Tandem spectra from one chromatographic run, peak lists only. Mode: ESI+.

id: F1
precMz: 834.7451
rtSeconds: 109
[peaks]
122.924 = 0.294;
174.938 = 0.048;
180.908 = 0.022;
190.912 = 0.171;
206.886 = 0.069;
242.925 = 0.290;
258.899 = 1.000;
258.925 = 0.059;
274.872 = 0.580;
274.899 = 0.041;
290.847 = 0.036;
326.886 = 0.164;
342.861 = 0.105;
378.901 = 0.128;
383.896 = 0.030;
394.873 = 0.407;
410.848 = 0.287;
426.824 = 0.044;
462.859 = 0.196;
478.833 = 0.199;
670.731 = 0.033

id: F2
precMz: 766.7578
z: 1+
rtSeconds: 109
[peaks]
63.005 = 0.044;
114.043 = 0.047;
122.924 = 0.745;
174.938 = 0.055;
190.911 = 0.216;
206.886 = 0.120;
242.925 = 0.291;
258.899 = 1.000;
274.872 = 0.558;
277.755 = 0.051;
326.886 = 0.091;
394.684 = 0.059;
394.870 = 0.111;
410.847 = 0.129;
428.981 = 0.053;
476.732 = 0.065

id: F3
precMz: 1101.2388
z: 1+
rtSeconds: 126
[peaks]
112.039 = 0.039;
163.039 = 0.096;
255.017 = 0.049;
295.681 = 0.041;
357.663 = 0.045;
375.036 = 0.071;
393.049 = 0.157;
411.061 = 0.222;
429.068 = 0.424;
525.879 = 0.049;
549.088 = 0.052;
555.080 = 0.164;
573.091 = 0.081;
641.442 = 0.049;
652.958 = 0.057;
729.134 = 0.251;
747.145 = 1.000

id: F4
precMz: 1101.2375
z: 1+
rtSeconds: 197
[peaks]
161.821 = 0.038;
163.039 = 0.070;
284.773 = 0.048;
326.303 = 0.051;
375.035 = 0.054;
388.459 = 0.047;
393.050 = 0.117;
411.060 = 0.158;
429.069 = 0.302;
507.094 = 0.045;
553.952 = 0.049;
555.079 = 0.099;
573.091 = 0.134;
729.131 = 0.258;
747.144 = 1.000;
803.788 = 0.048;
888.681 = 0.048

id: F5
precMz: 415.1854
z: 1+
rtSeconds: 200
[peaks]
58.895 = 0.034;
64.984 = 0.034;
72.081 = 0.548;
101.023 = 0.037;
110.024 = 0.100;
152.070 = 0.822;
163.039 = 0.112;
169.097 = 1.000;
170.081 = 0.375;
267.065 = 0.041;
350.880 = 0.046;
380.146 = 0.063;
380.284 = 0.046;
397.176 = 0.181;
398.158 = 0.123;
415.189 = 0.516

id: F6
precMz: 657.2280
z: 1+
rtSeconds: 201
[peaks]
54.251 = 0.047;
82.842 = 0.062;
85.683 = 0.056;
188.070 = 1.000;
205.097 = 0.544;
336.945 = 0.131

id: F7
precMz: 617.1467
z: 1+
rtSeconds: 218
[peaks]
97.029 = 0.275;
167.071 = 0.124;
206.089 = 0.087;
217.085 = 0.051;
234.046 = 0.054;
295.334 = 0.041;
376.379 = 0.045;
383.150 = 0.047;
384.151 = 0.174;
402.163 = 0.073;
479.096 = 0.183;
497.103 = 0.195;
509.108 = 0.207;
527.114 = 0.179;
563.116 = 0.099;
581.124 = 0.217;
599.137 = 1.000;
617.143 = 0.700

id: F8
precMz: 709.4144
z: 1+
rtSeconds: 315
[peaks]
165.091 = 0.074;
175.040 = 0.044;
175.075 = 0.047;
207.065 = 0.129;
234.120 = 0.038;
481.412 = 0.045;
529.351 = 0.103;
531.371 = 0.064;
533.907 = 0.049;
552.313 = 0.040;
709.412 = 1.000

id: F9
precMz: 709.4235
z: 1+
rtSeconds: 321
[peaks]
55.939 = 0.119;
99.045 = 0.250;
161.097 = 0.620;
175.040 = 0.132;
179.108 = 0.213;
189.092 = 0.246;
207.065 = 1.000;
207.101 = 0.330;
240.942 = 0.133;
251.260 = 0.156;
337.042 = 0.160;
437.451 = 0.165;
529.340 = 0.191;
531.369 = 0.278;
630.295 = 0.188;
647.382 = 0.514;
691.365 = 0.861

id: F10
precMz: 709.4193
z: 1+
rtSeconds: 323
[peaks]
99.044 = 0.056;
103.897 = 0.034;
122.958 = 0.042;
160.032 = 0.034;
161.096 = 0.118;
163.977 = 0.035;
189.092 = 0.036;
207.066 = 0.122;
207.102 = 0.068;
266.064 = 0.040;
305.775 = 0.037;
351.140 = 0.038;
392.795 = 0.042;
455.142 = 0.043;
529.350 = 0.121;
709.412 = 1.000

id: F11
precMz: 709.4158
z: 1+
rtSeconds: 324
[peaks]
99.044 = 0.051;
103.007 = 0.040;
161.096 = 0.131;
179.033 = 0.054;
179.106 = 0.058;
207.064 = 0.237;
365.749 = 0.048;
513.479 = 0.042;
529.348 = 0.083;
531.371 = 0.073;
709.412 = 1.000

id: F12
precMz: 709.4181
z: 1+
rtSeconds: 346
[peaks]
165.091 = 0.183;
337.105 = 0.097;
337.140 = 0.185;
337.194 = 0.089;
529.344 = 0.083;
709.410 = 1.000

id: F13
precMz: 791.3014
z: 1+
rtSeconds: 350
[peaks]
69.071 = 0.051;
115.131 = 0.033;
153.943 = 0.032;
219.018 = 0.047;
237.027 = 0.047;
329.127 = 0.201;
347.137 = 1.000;
371.138 = 0.219;
389.147 = 0.677;
415.126 = 0.144;
431.160 = 0.077;
524.195 = 0.040;
661.294 = 0.047;
752.457 = 0.038

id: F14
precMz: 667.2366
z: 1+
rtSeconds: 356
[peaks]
69.881 = 0.031;
72.956 = 0.041;
144.027 = 0.040;
329.817 = 0.043;
337.132 = 0.097;
337.174 = 0.126;
431.457 = 0.056;
440.144 = 0.361;
520.805 = 0.045;
667.235 = 1.000

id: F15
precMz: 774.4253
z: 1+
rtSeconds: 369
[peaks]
85.029 = 0.035;
159.131 = 0.037;
165.091 = 1.000;
187.133 = 0.083;
205.122 = 0.156;
215.126 = 0.048;
223.126 = 0.037;
261.995 = 0.039;
339.252 = 0.166;
445.332 = 0.073;
491.334 = 0.067;
669.584 = 0.054

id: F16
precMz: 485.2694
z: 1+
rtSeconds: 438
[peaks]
71.086 = 0.058;
73.930 = 0.047;
78.933 = 0.048;
121.067 = 0.049;
174.823 = 0.054;
232.071 = 0.219;
313.273 = 0.251;
337.158 = 0.127;
337.238 = 0.099;
337.271 = 0.058;
423.232 = 1.000

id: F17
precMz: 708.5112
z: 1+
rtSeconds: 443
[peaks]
211.966 = 0.067;
294.089 = 0.077;
337.198 = 0.133;
337.233 = 0.134;
362.352 = 0.074;
386.736 = 0.071;
439.205 = 0.077;
495.264 = 1.000;
551.327 = 0.908;
607.390 = 0.694;
608.951 = 0.064;
663.451 = 0.404

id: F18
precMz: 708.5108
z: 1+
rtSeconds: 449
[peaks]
58.009 = 0.033;
74.029 = 0.030;
138.052 = 0.039;
286.907 = 0.041;
337.189 = 0.061;
337.223 = 0.050;
373.274 = 0.041;
439.202 = 0.160;
495.197 = 0.063;
495.266 = 0.938;
520.578 = 0.041;
551.327 = 0.888;
607.390 = 1.000;
663.453 = 0.523;
689.663 = 0.044

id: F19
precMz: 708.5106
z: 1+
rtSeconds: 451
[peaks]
101.988 = 0.032;
239.868 = 0.030;
267.778 = 0.029;
290.264 = 0.034;
372.837 = 0.033;
396.250 = 0.031;
398.693 = 0.030;
439.202 = 0.128;
495.265 = 1.000;
495.338 = 0.056;
551.328 = 0.915;
607.390 = 0.815;
663.453 = 0.461

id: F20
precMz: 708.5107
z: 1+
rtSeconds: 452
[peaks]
105.997 = 0.026;
184.074 = 0.027;
439.204 = 0.099;
495.266 = 0.841;
551.328 = 1.000;
551.413 = 0.050;
603.993 = 0.035;
607.391 = 0.755;
663.452 = 0.449

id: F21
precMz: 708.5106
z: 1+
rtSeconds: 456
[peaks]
57.070 = 0.026;
99.852 = 0.025;
239.133 = 0.031;
257.130 = 0.028;
262.238 = 0.024;
282.868 = 0.031;
374.241 = 0.026;
439.202 = 0.117;
495.265 = 0.978;
516.659 = 0.031;
551.328 = 1.000;
607.390 = 0.892;
663.453 = 0.549

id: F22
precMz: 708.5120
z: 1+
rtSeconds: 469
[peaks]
57.071 = 0.014;
198.923 = 0.012;
236.129 = 0.011;
258.941 = 0.014;
383.141 = 0.021;
436.164 = 0.012;
439.203 = 0.143;
495.265 = 0.952;
525.243 = 0.012;
528.924 = 0.011;
551.328 = 1.000;
586.706 = 0.014;
607.390 = 0.924;
663.453 = 0.569

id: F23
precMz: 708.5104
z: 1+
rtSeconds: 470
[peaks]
57.070 = 0.014;
383.138 = 0.020;
439.202 = 0.143;
439.258 = 0.014;
453.191 = 0.012;
495.265 = 1.000;
551.328 = 0.989;
607.390 = 0.845;
663.452 = 0.530

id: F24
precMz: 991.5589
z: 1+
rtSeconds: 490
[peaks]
289.217 = 0.070;
347.094 = 0.069;
363.088 = 0.067;
627.267 = 0.059;
667.293 = 0.083;
681.347 = 0.366;
695.322 = 0.072;
713.331 = 0.066;
753.365 = 0.141;
795.418 = 0.055;
809.422 = 0.060;
811.488 = 0.045;
823.440 = 0.104;
863.471 = 0.131;
865.455 = 0.863;
903.504 = 0.112;
904.508 = 0.073;
905.486 = 0.895;
933.513 = 0.050;
945.516 = 1.000;
973.546 = 0.276;
991.554 = 0.777

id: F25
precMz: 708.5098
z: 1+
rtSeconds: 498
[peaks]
57.071 = 0.025;
145.029 = 0.018;
177.054 = 0.237;
439.203 = 0.150;
495.265 = 1.000;
551.328 = 1.000;
607.390 = 0.918;
663.452 = 0.545

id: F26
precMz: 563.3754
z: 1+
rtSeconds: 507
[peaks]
59.050 = 0.023;
131.107 = 0.038;
177.088 = 1.000;
193.119 = 0.110;
207.099 = 0.937;
223.130 = 0.468;
251.124 = 0.019;
253.140 = 0.683;
269.172 = 0.014;
283.151 = 0.210;
297.166 = 0.014;
299.182 = 0.051;
301.160 = 0.022;
329.193 = 0.185;
369.224 = 0.053

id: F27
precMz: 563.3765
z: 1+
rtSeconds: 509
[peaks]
68.008 = 0.024;
76.068 = 0.028;
83.939 = 0.026;
131.107 = 0.039;
177.088 = 1.000;
187.013 = 0.024;
193.120 = 0.101;
207.099 = 0.966;
209.874 = 0.025;
223.130 = 0.504;
225.108 = 0.027;
253.140 = 0.687;
283.151 = 0.196;
302.809 = 0.029;
329.193 = 0.111;
358.925 = 0.026;
369.222 = 0.044

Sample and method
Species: Thunbergia mysorensis
Instrument: Orbitrap Fusion
Sample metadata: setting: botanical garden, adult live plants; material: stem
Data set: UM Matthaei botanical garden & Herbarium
